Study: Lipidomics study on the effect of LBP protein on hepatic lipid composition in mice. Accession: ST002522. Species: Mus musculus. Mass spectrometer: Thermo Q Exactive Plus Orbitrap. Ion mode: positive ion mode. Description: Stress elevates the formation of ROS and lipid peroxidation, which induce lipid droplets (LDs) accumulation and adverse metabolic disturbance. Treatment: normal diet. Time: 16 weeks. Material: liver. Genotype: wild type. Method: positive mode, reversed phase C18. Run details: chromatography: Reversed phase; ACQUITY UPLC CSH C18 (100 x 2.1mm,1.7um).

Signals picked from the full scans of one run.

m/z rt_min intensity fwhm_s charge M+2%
689.2144 0.89 3.0e6 7 1 -
239.2258 0.89 1.7e6 5 - -
550.2366 0.89 1.5e6 5 - -
365.1067 0.91 4.3e7 7 1 3
527.1605 0.91 2.1e7 6 1 6
633.1893 0.91 5.8e6 4 1 -
269.0890 0.91 5.7e6 7 1 -
364.1228 0.91 3.5e6 7 - -
707.2249 0.91 3.0e6 6 1 -
1031.3318 0.91 2.9e6 5 - -
869.2779 0.91 2.0e6 6 - -
795.2424 0.91 1.5e6 6 - -
504.1945 0.91 1.5e6 8 1 -
453.1248 0.91 1.3e6 7 - -
431.1424 0.91 1.2e6 7 - -
630.1942 0.91 1.2e6 7 - -
1047.3055 0.91 1.2e6 4 - -
258.1111 0.93 7.8e7 7 1 1
543.1345 0.93 1.6e7 7 1 9
522.2051 0.93 1.4e7 8 1 5
268.1051 0.93 3.9e6 6 - -
360.1513 0.93 3.6e6 9 1 -
230.0968 0.93 3.3e6 7 - -
684.2590 0.93 2.9e6 8 1 14
380.0969 0.93 2.9e6 10 - -
417.2472 0.93 2.8e6 6 1 -
342.1406 0.93 2.6e6 9 1 -
325.1140 0.93 2.5e6 8 1 -
307.0648 0.93 2.4e6 6 - -
705.1884 0.93 1.9e6 7 1 -
487.1678 0.93 1.8e6 7 1 -
277.0904 0.93 1.3e6 7 - -
514.2856 0.93 1.1e6 7 1 -
390.1634 0.93 1.1e6 4 - -
291.0710 0.94 5.2e7 7 1 1
381.0807 0.94 3.7e7 10 1 6
244.0802 0.94 1.6e7 8 1 -
323.0399 0.94 5.1e6 6 - -
250.0945 0.94 4.5e6 4 - -
575.1269 0.94 4.4e6 4 1 -
469.0986 0.94 3.9e6 7 1 -
332.0976 0.94 3.6e6 7 1 -
480.2799 0.94 3.3e6 8 1 -
211.0698 0.94 3.1e6 6 - -
559.1530 0.94 3.0e6 6 1 -
319.1375 0.94 2.8e6 6 - -
427.1101 0.94 2.7e6 4 1 -
335.1114 0.94 2.6e6 4 - -
359.2051 0.94 2.5e6 6 - -
227.0438 0.94 2.2e6 4 - -
531.3122 0.94 1.9e6 7 1 -
528.0784 0.94 1.5e6 5 - -
210.1345 0.94 1.4e6 7 - -
501.1460 0.94 1.4e6 6 - -
322.0559 0.94 1.3e6 7 - -
235.0797 0.94 1.2e6 8 - -
307.0450 0.96 2.3e8 5 1 6
268.0527 0.96 1.1e7 5 - -
265.1128 0.96 5.1e6 15 1 -
252.0787 0.96 3.2e6 7 - -
516.3014 0.96 2.6e6 8 1 -
289.0343 0.96 1.8e6 4 - -
443.0842 0.96 1.7e6 3 - -
242.1009 0.96 1.5e6 3 - -
248.1503 0.96 1.5e6 7 - -
310.1769 0.96 1.5e6 5 - -
205.0692 0.96 1.4e6 7 - -
304.1767 0.96 1.4e6 8 - -
262.1658 0.96 1.3e6 7 - -
439.0399 0.96 1.3e6 8 - -
285.0841 0.96 1.2e6 8 - -
233.0642 0.96 1.1e6 5 - -
280.0931 0.98 4.2e7 8 1 1
533.3278 0.98 7.7e6 9 1 6
498.2907 0.98 2.2e6 8 1 -
203.1512 0.98 1.9e6 15 - -
221.0195 0.98 1.7e6 8 - -
210.1109 0.98 1.3e6 6 - -
462.2692 0.98 1.2e6 9 1 -
290.0646 0.98 1.2e6 7 - -
204.1239 0.98 1.2e6 8 - -
278.0662 0.98 1.2e6 8 - -
226.0851 0.98 1.1e6 5 - -
260.0541 1.00 1.1e7 9 1 8
257.1482 1.00 3.3e6 6 - -
203.0535 1.00 2.8e6 7 - -
282.0498 1.00 1.9e6 9 - -
554.2570 1.00 1.3e6 10 1 -
273.1220 1.00 1.3e6 8 - -
312.1695 1.00 1.2e6 8 - -
219.0275 1.00 1.2e6 9 - -
296.0670 1.02 1.4e8 9 1 7
212.9584 1.02 1.4e6 5 - -
321.0594 1.02 1.3e6 8 - -
236.9934 1.02 1.1e6 9 - -
425.1377 1.11 1.6e7 9 1 6
266.1528 1.11 2.0e6 10 1 6
387.1816 1.13 7.3e6 10 1 4
404.2083 1.13 2.9e6 10 1 -
228.1969 1.13 1.4e6 10 1 -
326.2103 1.13 1.2e6 10 1 -
432.2399 1.15 6.3e6 11 1 4
393.2875 1.15 3.4e6 9 1 -
376.2608 1.15 2.5e6 9 1 -
415.2131 1.20 7.1e6 11 1 5
460.2713 1.20 4.6e6 10 1 4
477.3820 1.20 4.5e6 11 1 -
463.3661 1.20 1.8e6 12 1 -
453.1693 1.22 1.1e7 11 1 7
318.3015 1.24 5.3e6 9 1 2
274.2751 1.26 3.0e7 11 1 2
230.2489 1.28 1.2e6 11 1 -
288.2909 1.33 2.4e6 12 1 -
621.3071 1.40 1.1e6 12 1 -
361.2752 1.42 1.1e6 12 1 -
336.2313 1.49 1.3e6 15 1 7
518.3269 1.51 1.4e6 12 1 8
606.2988 1.53 8.5e6 12 1 10
334.2156 1.53 1.3e6 13 1 6
296.2596 1.55 1.3e6 13 1 -
568.3423 1.57 1.6e7 12 1 6
590.3246 1.60 2.1e6 13 1 7
582.2981 1.62 9.4e6 12 1 11
544.3423 1.64 2.3e7 12 1 6
494.3263 1.64 7.1e6 12 1 5
526.2952 1.64 5.4e6 12 1 5
532.2824 1.64 3.0e6 12 1 8
516.3086 1.64 1.4e6 12 1 -
566.3241 1.66 4.2e6 12 1 -
520.3421 1.68 4.7e7 12 1 5
558.2980 1.68 1.6e7 12 1 9
502.2950 1.68 8.0e6 12 1 6
316.3222 1.68 1.1e6 17 1 -
542.3242 1.70 8.8e6 12 1 -
478.2950 1.77 2.3e6 12 1 4
336.2311 1.77 1.2e6 9 1 7
546.3581 1.82 3.6e6 12 1 5
534.2979 2.07 2.0e7 12 1 9
586.3121 2.07 1.6e6 11 1 -
496.3418 2.09 1.7e8 11 1 5
518.3240 2.09 3.4e7 11 1 3
1013.6591 2.09 3.4e6 8 1 17
580.2948 2.09 1.4e6 12 1 -
522.3577 2.16 2.7e7 15 1 5
544.3399 2.16 6.0e6 14 1 4
560.3138 2.16 2.9e6 14 1 11
454.2948 2.18 1.0e7 12 1 4
476.2770 2.18 1.3e6 12 1 -
480.3109 2.27 5.8e6 11 1 4
583.3271 2.27 3.5e6 11 1 6
601.3379 2.27 3.5e6 12 1 8
623.3204 2.29 1.4e6 12 1 6
510.3584 2.43 1.7e6 12 1 5
280.2649 2.59 1.6e6 21 1 -
524.3736 2.92 4.3e7 11 1 6
546.3555 2.92 6.0e6 10 1 5
562.3295 2.92 1.4e6 10 1 9
256.2646 3.03 1.9e6 12 1 -
482.3265 3.10 1.2e7 12 1 4
504.3085 3.10 1.7e6 12 1 5
282.2803 3.17 1.2e7 20 1 2
284.2957 3.35 1.1e6 11 1 -
310.3117 4.58 1.1e6 10 1 -
312.3274 4.99 1.2e6 11 1 -
338.3430 6.15 1.3e7 7 1 3
675.6798 6.15 1.7e6 7 1 11
804.5579 7.40 1.6e6 8 1 43
780.5574 7.59 4.2e6 7 1 14
804.5575 7.66 6.1e6 7 1 16
854.5733 7.66 2.4e6 7 1 17
512.5061 7.75 1.8e6 7 1 6
808.5160 7.77 2.9e6 10 1 15
754.5415 7.84 1.3e6 7 1 13
830.5725 7.91 1.4e7 7 1 14
876.5629 7.91 9.3e6 6 1 15
599.5060 7.91 6.6e6 6 1 8
881.5181 7.91 5.3e6 7 1 16
859.5363 7.91 3.5e6 6 1 14
852.5546 7.91 2.3e6 7 1 19
903.5005 7.91 1.9e6 7 1 19
438.5050 7.91 1.1e6 6 1 -
762.5101 7.98 2.6e6 6 1 13
802.5390 7.98 2.0e6 7 1 -
780.5569 8.00 1.2e7 7 1 14
902.5787 8.02 4.2e6 7 1 -
907.5341 8.02 2.5e6 7 1 17
625.5221 8.02 2.4e6 7 1 11
804.5566 8.02 1.4e6 8 1 -
885.5523 8.02 1.2e6 7 1 19
929.5167 8.02 1.0e6 7 1 13
730.5414 8.05 5.6e6 7 1 11
852.5629 8.07 3.2e6 7 1 15
575.5058 8.07 2.8e6 7 1 9
784.5165 8.07 2.4e6 8 1 13
857.5185 8.07 2.3e6 7 1 -
835.5365 8.07 1.4e6 7 1 13
792.5572 8.14 2.0e6 7 1 13
756.5572 8.18 3.8e7 7 1 12
778.5391 8.18 6.2e6 7 1 -
878.5788 8.18 2.2e6 6 1 -
601.5222 8.18 1.4e6 7 1 -
883.5343 8.18 1.3e6 7 1 -
846.5272 8.18 1.2e6 8 1 10
788.5255 8.21 1.7e6 7 1 15
806.5726 8.23 3.0e7 7 1 15
828.5548 8.23 5.4e6 7 1 -
780.5569 8.25 1.4e7 7 1 -
802.5392 8.25 2.4e6 7 1 -
738.5104 8.30 2.5e6 5 1 13
878.5788 8.37 1.3e6 7 1 16
601.5223 8.39 1.1e6 7 1 9
782.5726 8.41 4.2e7 7 1 13
804.5546 8.41 7.5e6 7 1 -
872.5423 8.41 1.4e6 7 1 18
768.5574 8.46 2.4e6 7 1 13
832.5890 8.51 1.4e6 8 1 -
714.5106 8.51 1.3e6 7 1 10
764.5261 8.53 2.3e6 7 1 -
738.5107 8.57 1.4e6 6 1 11
794.5730 8.57 1.3e6 13 1 14
756.5571 8.62 1.5e7 7 1 12
778.5390 8.62 2.3e6 7 1 -
744.5570 8.67 7.0e6 8 1 12
766.5384 8.67 1.4e6 7 1 -
806.5724 8.72 6.5e8 7 1 15
828.5540 8.72 6.5e7 7 1 14
1612.1354 8.72 8.6e6 6 1 61
201.6399 8.72 7.6e6 7 2 -
844.5279 8.72 6.9e6 7 1 23
829.0558 8.72 5.5e6 7 1 -
1634.1175 8.72 4.8e6 6 1 60
1231.8381 8.72 4.3e6 6 - -
201.8906 8.72 3.9e6 7 - -
201.6459 8.72 3.7e6 6 - -
1232.3404 8.72 3.1e6 6 - -
201.8966 8.72 1.9e6 7 - -
817.5603 8.72 1.7e6 6 2 -
825.5442 8.72 1.3e6 8 2 -
890.5249 8.72 1.3e6 7 1 -
886.5130 8.72 1.0e6 10 1 40
896.5421 8.74 6.1e6 10 1 18
740.5256 8.74 2.7e6 7 1 -
928.5923 8.74 1.5e6 7 1 -
301.5443 8.74 1.5e6 4 - -
651.5380 8.74 1.1e6 7 1 -
770.5725 8.76 4.9e6 11 1 14
832.5882 8.83 6.6e7 7 1 16
854.5702 8.83 1.1e7 7 1 15
922.5576 8.83 1.6e6 7 1 -
870.5437 8.83 1.4e6 5 1 26
703.5780 8.85 6.2e7 7 1 10
725.5599 8.85 1.1e7 7 1 12
706.5412 8.87 3.8e6 7 1 10
836.5468 8.90 2.5e7 7 1 16
858.5289 8.92 3.3e6 8 1 17
369.3529 8.92 2.8e6 10 - -
880.5112 8.92 1.3e6 8 1 17
792.5560 8.92 1.2e6 8 - -
536.1676 8.99 2.4e7 7 1 35
754.5387 8.99 8.7e6 6 1 -
858.6017 8.99 1.1e6 11 - -
732.5567 9.01 9.0e7 7 1 11
786.5069 9.01 7.3e6 8 1 15
1569.0707 9.01 1.5e6 7 - -
821.5314 9.01 1.4e6 12 - -
764.5255 9.03 1.3e8 7 1 13
1514.1206 9.03 3.5e6 5 1 -
932.6252 9.03 2.4e6 8 1 -
1528.0414 9.03 2.2e6 5 1 -
623.5058 9.03 1.2e6 5 - -
782.5721 9.05 1.2e9 5 1 13
904.5938 9.05 6.3e7 7 1 16
627.5374 9.05 4.4e7 7 1 11
1564.1352 9.05 2.8e7 5 1 46
887.5671 9.05 2.0e7 7 1 16
1546.0890 9.05 8.6e6 5 1 48
1651.0819 9.05 2.7e6 7 1 69
301.5459 9.05 2.6e6 6 - -
1669.1315 9.05 2.3e6 5 1 -
826.6093 9.05 1.6e6 8 1 -
1691.1112 9.05 1.3e6 5 1 -
793.5570 9.05 1.2e6 10 2 -
909.5495 9.07 6.8e6 10 1 17
1590.1517 9.07 2.3e6 5 1 -
341.3060 9.07 1.2e6 9 - -
804.5539 9.09 2.7e7 10 1 -
820.5286 9.09 3.2e6 12 - -
820.5875 9.11 2.4e6 8 - -
872.5405 9.11 1.3e6 13 - -
808.5878 9.14 9.9e7 9 1 14
790.5410 9.14 2.2e7 7 1 14
830.5700 9.14 1.9e7 7 1 -
466.5365 9.14 6.9e6 6 1 -
812.5208 9.14 4.1e6 5 - -
202.1436 9.14 1.0e6 10 - -
846.5442 9.16 2.6e6 7 1 -
898.5575 9.16 1.4e6 5 - -
577.5213 9.20 2.8e6 7 1 -
766.5627 9.20 2.1e6 7 - -
834.5288 9.20 2.1e6 9 1 -
540.5368 9.20 1.8e6 5 1 -
780.5540 9.23 6.2e7 9 1 -
812.5466 9.23 1.3e7 9 1 15
796.5280 9.23 6.0e6 12 1 21
781.0561 9.23 5.4e6 9 1 -
880.5943 9.23 4.6e6 7 1 -
603.5368 9.23 3.5e6 8 1 -
863.5684 9.23 2.1e6 5 1 -
1543.5977 9.23 1.9e6 5 - -
842.5252 9.23 1.4e6 9 1 -
1566.1470 9.23 1.2e6 11 - -
398.7631 9.23 1.1e6 6 - -
758.5722 9.25 1.7e9 6 1 12
1516.1355 9.25 6.6e7 5 1 42
1538.1184 9.25 9.2e6 8 1 68
769.5639 9.25 3.9e6 6 2 -
1159.3371 9.25 3.9e6 6 2 -
1538.6188 9.25 3.7e6 5 2 -
1527.6233 9.25 2.6e6 5 2 -
1148.3463 9.25 2.1e6 5 2 -
777.5463 9.25 1.7e6 6 2 -
1571.1117 9.25 1.3e6 6 1 -
1198.3105 9.27 1.5e6 5 2 -
834.6037 9.29 3.3e6 6 1 27
820.5880 9.31 5.7e6 5 1 -
848.5425 9.31 4.6e6 12 1 19
1564.1331 9.31 1.7e6 4 1 -
793.5602 9.31 1.7e6 5 2 -
784.5878 9.33 1.6e8 8 1 13
874.5575 9.33 2.5e6 5 1 -
705.5937 9.33 2.2e6 5 1 -
806.5700 9.35 2.7e7 8 1 -
822.5443 9.35 3.1e6 8 1 22
740.5255 9.38 5.4e7 5 1 12
762.5073 9.38 1.0e7 7 1 -
784.4943 9.38 2.4e6 8 1 14
792.5933 9.40 1.1e6 7 1 -
766.5412 9.47 3.1e7 7 1 13
788.5214 9.47 7.2e6 7 1 13
796.5880 9.47 2.7e6 7 1 -
810.5038 9.47 2.2e6 7 1 10
720.5573 9.47 2.0e6 7 1 -
830.5703 9.49 4.6e6 8 1 -
808.5873 9.51 1.9e7 8 1 -
906.6102 9.51 4.9e6 6 1 15
629.5537 9.51 3.8e6 6 1 11
911.5656 9.51 3.0e6 6 1 16
889.5834 9.51 1.7e6 6 1 22
784.5885 9.56 1.2e8 7 1 13
806.5705 9.56 2.6e7 7 1 -
822.5444 9.56 3.7e6 7 1 18
874.5581 9.56 2.7e6 7 1 17
766.5787 9.56 1.3e6 6 1 -
807.0721 9.56 1.1e6 6 1 -
716.5260 9.58 3.1e7 6 1 11
746.5731 9.58 9.0e6 7 1 12
738.5081 9.58 7.0e6 6 1 -
748.5314 9.58 2.5e6 6 1 14
760.4901 9.58 1.9e6 7 1 -
810.6032 9.65 1.0e7 14 1 14
796.5887 9.65 7.6e6 6 1 13
832.5864 9.65 2.7e6 8 1 -
818.5709 9.65 2.0e6 7 1 -
742.5421 9.67 1.7e7 7 1 12
764.5242 9.67 4.7e6 7 1 -
786.5060 9.67 1.7e6 7 1 -
794.5704 9.67 1.3e6 7 1 -
768.5942 9.77 2.5e6 7 1 12
766.5424 9.79 2.9e6 11 1 -
794.6102 9.84 2.3e6 7 1 13
772.5889 9.86 1.2e7 7 1 13
794.5706 9.86 2.3e6 7 1 -
810.6043 9.88 5.3e6 7 1 14
832.5874 9.88 1.1e6 7 1 -
834.6042 9.90 9.4e7 7 1 16
856.5860 9.90 2.0e7 7 1 14
924.5740 9.90 3.2e6 7 1 17
872.5600 9.90 2.8e6 7 1 23
860.6201 9.90 2.0e6 7 1 20
857.0879 9.90 1.1e6 6 - -
724.5314 9.95 3.7e6 7 1 11
746.5136 9.95 1.1e6 7 1 -
754.5423 9.98 2.3e6 7 1 -
768.5575 9.98 1.5e6 9 - -
687.5000 10.00 1.3e6 6 1 -
734.5730 10.07 5.9e7 7 1 11
756.5551 10.07 1.1e7 7 1 -
824.5427 10.07 2.3e6 7 1 11
772.5286 10.07 1.5e6 7 1 17
753.5922 10.12 1.1e6 5 1 -
610.1872 10.14 3.4e7 7 1 39
731.6100 10.14 3.9e6 7 1 11
798.6043 10.14 2.0e6 7 1 15
850.5582 10.16 6.8e6 8 1 15
783.0717 10.16 6.6e6 7 1 -
798.5441 10.16 5.5e6 7 1 21
844.5419 10.16 1.2e6 9 1 -
760.5884 10.18 8.3e8 7 1 12
782.5701 10.18 6.6e7 7 1 11
1520.1680 10.18 1.4e7 5 1 53
